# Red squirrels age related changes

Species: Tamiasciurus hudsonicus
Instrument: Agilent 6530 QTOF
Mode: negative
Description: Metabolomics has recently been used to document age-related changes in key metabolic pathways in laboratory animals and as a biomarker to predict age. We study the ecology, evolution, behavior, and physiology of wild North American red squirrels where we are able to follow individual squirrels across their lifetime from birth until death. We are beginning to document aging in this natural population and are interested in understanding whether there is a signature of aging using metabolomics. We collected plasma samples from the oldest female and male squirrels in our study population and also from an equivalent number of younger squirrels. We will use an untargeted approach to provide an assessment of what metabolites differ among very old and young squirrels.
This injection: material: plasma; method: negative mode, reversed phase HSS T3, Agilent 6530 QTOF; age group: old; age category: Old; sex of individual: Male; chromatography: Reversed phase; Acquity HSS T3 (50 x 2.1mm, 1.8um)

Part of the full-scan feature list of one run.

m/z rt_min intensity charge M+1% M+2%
309.088 16.24 1.9e3 - - -
493.245 16.25 6.2e3 1 31 -
669.281 16.25 3.0e3 - - -
507.225 16.26 5.2e3 - - -
346.257 16.26 2.7e3 - - -
178.977 16.27 2.5e3 - - -
401.218 16.28 5.8e3 1 21 8
495.258 16.28 5.4e3 1 36 -
345.229 16.28 3.3e3 - - -
652.342 16.29 2.1e3 - - -
510.250 16.32 1.7e3 - - -
559.289 16.34 3.2e3 1 40 14
413.185 16.34 1.8e3 1 25 -
523.323 16.35 3.0e3 - - -
513.283 16.35 1.8e3 - - -
527.276 16.36 4.1e3 1 41 48
463.255 16.36 3.2e3 1 36 -
549.259 16.36 2.2e3 1 34 41
671.292 16.37 1.8e3 - - -
651.339 16.38 5.2e3 - - -
775.678 16.38 4.7e3 1 21 -
689.302 16.39 5.4e3 - - -
229.144 16.40 2.1e3 - - -
257.175 16.41 4.0e3 1 17 -
492.233 16.41 2.2e3 - - -
513.268 16.42 2.0e3 - - -
401.218 16.42 5.2e3 1 23 -
207.836 16.43 4.1e3 - - -
653.353 16.43 3.4e3 1 35 -
190.928 16.43 2.4e3 - - -
265.853 16.43 1.7e3 - - -
205.839 16.45 4.4e3 - - -
647.306 16.46 3.3e3 1 40 -
429.213 16.46 2.3e3 1 25 -
242.945 16.46 1.7e3 - - -
497.275 16.47 5.5e3 1 35 12
431.194 16.47 2.3e3 1 22 -
255.126 16.52 1.8e3 - - -
263.073 16.53 1.8e3 1 26 -
415.198 16.54 6.4e3 - - -
374.255 16.54 2.1e3 1 27 -
667.334 16.55 2.6e3 1 42 -
275.176 16.56 2.1e3 - - -
509.267 16.59 2.4e3 - - -
331.184 16.59 1.8e3 - - -
530.280 16.60 6.5e3 1 36 11
427.197 16.61 1.1e4 1 24 9
514.284 16.61 5.4e3 1 37 -
421.143 16.62 9.5e3 1 27 38
219.847 16.63 1.8e3 - - -
509.257 16.64 3.9e3 - - -
413.218 16.64 2.1e3 1 29 -
221.946 16.66 2.7e3 - - -
369.228 16.66 2.7e3 1 24 -
424.052 16.69 3.0e3 - - -
579.243 16.69 1.8e3 1 35 -
321.168 16.70 7.4e3 1 22 -
646.323 16.70 6.9e3 1 43 12
426.049 16.70 1.9e3 1 22 -
213.149 16.72 2.4e3 - - -
229.144 16.72 1.2e4 1 15 -
251.127 16.72 1.7e3 - - -
347.179 16.72 1.7e3 - - -
365.232 16.74 3.1e3 1 28 -
239.129 16.75 8.9e3 - - -
495.260 16.75 5.2e3 - - -
399.232 16.75 2.5e3 1 22 -
231.159 16.77 3.8e3 - - -
405.213 16.80 3.0e3 - - -
705.347 16.82 3.6e3 1 36 14
345.228 16.83 3.5e3 1 18 -
291.136 16.87 1.9e3 - - -
493.245 16.87 1.1e4 1 33 -
323.148 16.87 3.4e3 - - -
293.148 16.87 1.8e3 - - -
507.225 16.88 2.3e3 - - -
333.207 16.90 2.4e3 1 23 -
509.252 16.92 7.8e3 1 27 -
653.355 16.92 6.6e3 1 43 24
497.275 16.93 3.1e3 - - -
365.213 16.95 1.8e3 - - -
397.220 16.95 1.7e3 - - -
215.869 16.97 2.3e3 - - -
265.852 16.97 1.8e3 - - -
257.819 16.99 3.1e3 - - -
255.822 16.99 2.9e3 - - -
415.198 16.99 1.9e3 - - -
411.164 17.00 1.0e4 1 20 -
401.136 17.00 3.9e3 1 25 34
379.155 17.00 3.5e3 1 20 35
479.155 17.00 1.8e3 - - -
687.358 17.01 3.3e3 - - -
231.160 17.02 5.1e3 - - -
511.257 17.03 7.3e3 1 37 -
429.210 17.03 2.9e3 1 28 -
347.174 17.04 2.3e3 1 18 -
269.839 17.04 1.8e3 - - -
277.109 17.04 1.7e3 - - -
525.269 17.05 1.7e3 1 46 -
637.360 17.06 7.1e3 1 37 15
327.217 17.06 3.0e3 - - -
242.946 17.07 1.7e3 - - -
407.280 17.07 7.8e3 1 25 -
498.289 17.07 6.1e3 1 33 -
335.222 17.07 2.1e3 1 24 -
413.217 17.09 3.2e3 1 25 -
405.213 17.10 2.3e3 1 23 -
495.260 17.11 6.3e3 1 35 -
321.183 17.11 2.6e3 1 17 -
239.129 17.12 3.4e3 - - -
353.196 17.12 3.3e3 1 22 -
410.071 17.12 1.8e3 1 37 68
243.077 17.12 1.7e3 - - -
253.109 17.12 4.2e3 1 16 -
201.149 17.13 6.8e3 1 16 -
500.230 17.13 4.3e3 1 32 10
339.217 17.14 6.0e3 1 24 -
333.207 17.17 7.5e3 1 22 -
625.361 17.17 2.2e3 1 40 -
345.207 17.17 2.1e3 - - -
330.237 17.18 2.7e3 - - -
527.284 17.19 2.7e3 1 29 -
491.229 17.20 2.6e3 1 31 -
627.372 17.21 2.3e3 1 41 -
331.244 17.22 2.3e3 - - -
365.207 17.22 1.9e3 1 25 49
509.270 17.22 6.1e3 1 38 -
402.249 17.22 3.6e3 1 32 -
385.155 17.22 2.1e3 - - -
360.173 17.22 2.0e3 - - -
215.164 17.22 1.9e3 - - -
426.067 17.23 5.9e3 1 23 61
390.091 17.23 2.6e3 - - -
274.183 17.23 2.1e3 - - -
496.272 17.23 1.8e3 - - -
228.160 17.24 3.8e3 - - -
391.172 17.24 2.9e3 - - -
189.095 17.26 2.0e3 - - -
671.292 17.27 7.1e3 1 40 16
331.185 17.28 2.0e3 1 24 -
511.258 17.29 4.9e3 - - -
580.256 17.29 1.7e3 1 41 27
651.338 17.30 2.8e3 1 40 -
387.171 17.30 1.9e3 - - -
653.353 17.31 2.5e3 1 40 -
477.250 17.32 8.7e3 1 30 13
347.187 17.33 2.5e3 1 27 -
514.256 17.34 1.0e4 - - -
281.137 17.35 2.4e3 - - -
219.847 17.39 1.9e3 - - -
269.839 17.39 1.7e3 - - -
495.259 17.40 3.6e3 1 49 -
497.275 17.40 3.2e3 - - -
483.259 17.40 2.3e3 1 36 -
349.201 17.40 2.1e3 - - -
333.207 17.40 2.0e3 - - -
417.213 17.41 1.2e4 1 25 -
366.171 17.41 1.9e3 - - -
359.171 17.42 7.7e3 - - -
177.164 17.42 2.8e3 1 15 -
334.162 17.42 2.1e3 - - -
298.184 17.43 7.9e3 1 24 7
231.159 17.44 4.1e3 1 19 -
175.023 17.44 2.3e3 - - -
309.171 17.46 9.2e3 1 25 -
439.224 17.46 2.2e3 - - -
323.110 17.48 3.2e3 1 16 -
225.108 17.48 1.9e3 - - -
375.275 17.49 1.2e4 1 23 -
397.256 17.49 1.2e4 1 22 -
245.092 17.49 1.1e4 1 12 34
523.255 17.49 6.5e3 1 32 -
223.110 17.49 6.2e3 - - -
270.056 17.49 5.0e3 1 24 -
141.128 17.49 4.6e3 - - -
312.000 17.49 3.4e3 - - -
317.092 17.49 3.1e3 - - -
440.192 17.49 2.6e3 - - -
313.997 17.49 2.2e3 - - -
429.209 17.49 2.1e3 1 31 -
313.006 17.49 1.8e3 - - -
332.057 17.49 1.7e3 - - -
285.207 17.52 3.2e3 1 18 -
627.374 17.53 2.3e3 1 38 -
653.287 17.54 5.2e3 1 43 -
489.284 17.55 1.8e3 1 38 -
415.232 17.57 2.8e3 1 37 -
361.167 17.57 1.9e3 1 29 -
329.154 17.57 2.1e3 - - -
671.292 17.59 2.6e3 - - -
329.151 17.59 1.9e3 - - -
388.270 17.60 1.2e4 1 25 4
239.165 17.62 4.4e3 1 18 -
423.198 17.62 3.6e3 - - -
417.186 17.62 2.6e3 - - -
345.182 17.62 8.9e3 1 20 41
597.434 17.62 4.1e3 1 38 -
470.230 17.62 2.9e3 - - -
413.167 17.62 2.0e3 - - -
412.088 17.63 8.3e3 1 33 77
376.111 17.63 3.3e3 - - -
387.150 17.63 2.6e3 1 27 -
469.227 17.66 9.3e3 - - -
541.336 17.67 2.1e3 1 32 -
463.234 17.68 7.1e3 1 37 10
337.238 17.68 2.2e3 1 30 -
533.238 17.69 2.7e3 1 28 -
259.190 17.69 1.7e3 - - -
525.271 17.70 6.3e3 1 33 -
263.071 17.71 3.1e3 1 16 -
498.289 17.72 8.3e3 1 33 13
513.269 17.72 3.4e3 - - -
563.248 17.72 2.4e3 1 40 14
240.161 17.73 2.1e3 - - -
209.118 17.74 1.7e3 - - -
309.172 17.76 3.7e3 1 23 -
207.836 17.77 4.0e3 - - -
257.819 17.77 2.7e3 - - -
269.839 17.78 1.8e3 - - -
491.230 17.79 4.1e3 1 30 -
102.956 17.82 1.9e3 - - -
293.175 17.83 5.4e3 1 21 -
514.283 17.83 2.9e3 - - -
265.144 17.83 2.2e3 1 21 -
335.222 17.83 1.8e3 - - -
493.248 17.84 5.4e3 1 38 -
333.207 17.84 2.0e3 1 27 -
325.201 17.84 1.8e3 1 21 -
559.288 17.85 2.4e3 1 31 -
255.822 17.86 2.7e3 - - -
653.354 17.87 8.9e3 1 42 13
329.232 17.90 3.9e3 1 22 -
306.077 17.92 2.9e3 - - -
511.260 17.92 5.9e3 - - -
329.234 17.92 3.7e3 1 23 -
164.926 17.92 2.1e3 - - -
511.256 17.93 5.9e3 - - -
233.121 17.95 4.5e3 - - -
163.897 17.95 1.9e3 - - -
403.249 17.96 3.8e3 1 22 -
342.211 17.97 2.1e3 - - -
627.375 17.98 4.8e3 1 36 -
541.333 18.02 1.3e4 1 32 -
531.310 18.03 2.6e3 1 36 31
350.105 18.07 2.1e3 - - -
695.291 18.10 4.0e3 1 39 -
215.164 18.10 1.8e3 - - -
525.343 18.11 2.4e3 1 36 -
327.217 18.12 4.6e3 - - -
259.191 18.12 9.9e3 1 18 -
564.339 18.12 5.2e3 1 33 -
243.160 18.12 4.3e3 1 12 -
344.154 18.13 3.5e3 - - -
134.889 18.13 1.9e3 - - -
257.176 18.15 7.6e3 1 21 -
513.272 18.17 3.3e3 1 33 18
496.272 18.17 4.1e3 - - -
329.233 18.18 3.1e3 1 29 -
497.275 18.18 2.3e3 - - -
374.255 18.19 3.2e3 1 23 -
233.121 18.21 7.0e3 1 13 -
471.249 18.22 2.1e3 - - -
201.149 18.22 1.7e3 - - -
511.285 18.22 2.2e3 - - -
635.343 18.23 2.4e3 1 41 -
331.191 18.23 2.2e3 1 31 -
495.260 18.24 2.8e3 - - -
331.193 18.24 2.3e3 1 29 -
483.294 18.24 1.8e3 - - -
493.245 18.27 3.1e3 1 40 -
491.232 18.27 1.7e3 - - -
339.103 18.28 1.2e4 1 27 6
475.306 18.28 2.5e3 1 26 -
285.127 18.29 7.5e3 1 19 -
281.138 18.30 3.2e3 - - -
255.160 18.30 2.7e3 1 18 -
257.175 18.31 2.2e3 - - -
265.852 18.31 1.7e3 - - -
419.229 18.32 2.0e3 - - -
211.133 18.32 1.7e3 - - -
511.261 18.33 3.0e3 1 43 -
637.359 18.34 7.3e3 1 40 15
651.338 18.34 5.5e3 1 41 -
633.326 18.35 2.8e3 1 39 -
463.234 18.35 2.0e3 1 32 -
712.297 18.36 3.2e3 - - -
693.291 18.36 2.3e3 - - -
329.233 18.36 1.9e3 - - -
541.338 18.37 6.7e3 1 31 -
239.165 18.37 4.1e3 1 20 -
327.217 18.37 3.7e3 1 18 -
371.243 18.37 2.2e3 - - -
531.307 18.37 2.1e3 1 35 42
311.222 18.37 1.9e3 - - -
692.319 18.39 3.6e3 - - -
471.243 18.40 3.5e3 1 31 -
325.201 18.40 3.3e3 1 24 -
509.274 18.41 4.3e3 1 31 -
682.149 18.41 3.3e3 1 43 -
632.175 18.41 2.2e3 1 45 37
650.139 18.42 3.6e3 1 44 49
682.153 18.42 3.4e3 1 42 18
641.354 18.43 2.3e3 1 45 -
658.172 18.43 1.9e3 - - -
134.888 18.46 2.5e3 - - -
267.159 18.48 2.1e3 1 17 -
495.260 18.48 3.9e3 1 43 -
345.193 18.50 2.5e3 - - -
219.847 18.50 2.4e3 - - -
627.375 18.51 7.6e3 - - -
361.188 18.51 4.5e3 1 25 -
497.275 18.52 2.0e3 - - -
213.150 18.53 3.3e3 1 13 -
650.262 18.53 5.1e3 - - -
164.836 18.53 1.7e3 - - -
317.965 18.55 2.0e3 - - -
561.237 18.55 1.7e3 1 48 -
319.962 18.55 1.7e3 - - -
160.841 18.56 5.8e3 1 14 97
402.286 18.56 5.4e3 1 28 -
255.822 18.56 5.3e3 - - -
257.819 18.56 5.1e3 - - -
574.241 18.56 3.6e3 1 34 -
269.839 18.56 1.9e3 - - -
572.243 18.57 8.9e3 - - -
651.263 18.57 2.0e3 - - -
271.835 18.57 1.7e3 - - -
300.200 18.58 4.4e3 - - -
197.808 18.58 4.1e3 - - -
471.247 18.58 2.1e3 - - -
259.816 18.58 2.0e3 - - -
459.202 18.58 5.1e3 1 25 -
195.811 18.58 3.0e3 - - -
435.203 18.58 2.7e3 1 31 -
640.231 18.58 2.2e3 - - -
201.889 18.58 2.0e3 - - -
221.843 18.58 1.7e3 - - -
573.247 18.59 2.9e3 - - -
470.273 18.59 2.3e3 - - -
614.208 18.59 2.2e3 - - -
449.175 18.59 2.1e3 1 25 -
199.805 18.59 2.0e3 - - -
313.203 18.60 6.1e3 1 21 -
205.840 18.60 4.8e3 - - -
207.836 18.60 4.5e3 - - -
645.239 18.60 2.5e3 1 40 -
209.833 18.60 1.8e3 - - -
644.242 18.61 3.7e3 - - -
267.114 18.62 3.4e3 1 25 -
712.278 18.62 1.8e3 - - -
217.865 18.63 1.7e3 - - -
637.359 18.63 9.8e3 1 43 13
247.110 18.63 2.2e3 - - -
651.337 18.65 6.8e3 1 37 15
253.178 18.67 2.0e3 - - -
239.165 18.68 4.8e3 1 22 -
340.030 18.68 2.7e3 1 28 69
163.112 18.68 2.4e3 - - -
283.154 18.68 3.8e3 - - -
215.869 18.68 2.5e3 - - -
496.239 18.71 3.6e3 - - -
313.237 18.71 2.2e3 1 28 -
564.238 18.71 2.2e3 - - -
134.892 18.72 2.7e3 - - -
285.207 18.73 4.5e3 1 21 -
419.229 18.73 5.7e3 1 25 -
493.246 18.73 2.3e3 1 51 -
475.286 18.75 2.0e3 1 28 -
333.192 18.76 1.2e4 1 19 -
541.337 18.76 5.5e3 1 31 -
345.192 18.76 4.1e3 1 21 -
509.246 18.76 3.4e3 1 36 -
558.271 18.76 2.7e3 - - -
163.897 18.76 2.5e3 - - -
628.317 18.76 1.9e3 1 46 -
531.305 18.76 1.8e3 1 33 37
321.077 18.77 9.1e3 1 24 -
468.275 18.77 3.4e3 - - -
569.279 18.77 1.9e3 1 34 -
695.290 18.78 7.9e3 1 37 -
504.253 18.78 2.6e3 1 38 39
336.151 18.78 2.9e3 1 22 -
269.175 18.78 2.3e3 - - -
134.889 18.78 2.2e3 - - -
655.370 18.80 2.0e3 - - -
491.301 18.81 5.6e3 1 30 -
513.271 18.81 5.2e3 - - -
626.299 18.83 4.7e3 - - -
565.264 18.83 1.7e3 1 42 -
239.165 18.84 6.2e3 1 15 -
327.217 18.85 8.9e3 1 21 -
631.313 18.85 1.8e3 1 37 -
343.249 18.86 2.6e3 1 29 -
493.308 18.86 1.8e3 1 45 -
511.256 18.86 1.7e3 - - -
525.272 18.89 1.7e3 1 31 -
357.192 18.91 2.4e3 - - -
233.861 18.91 1.8e3 - - -
279.867 18.93 1.8e3 - - -
635.344 18.94 4.9e3 - - -
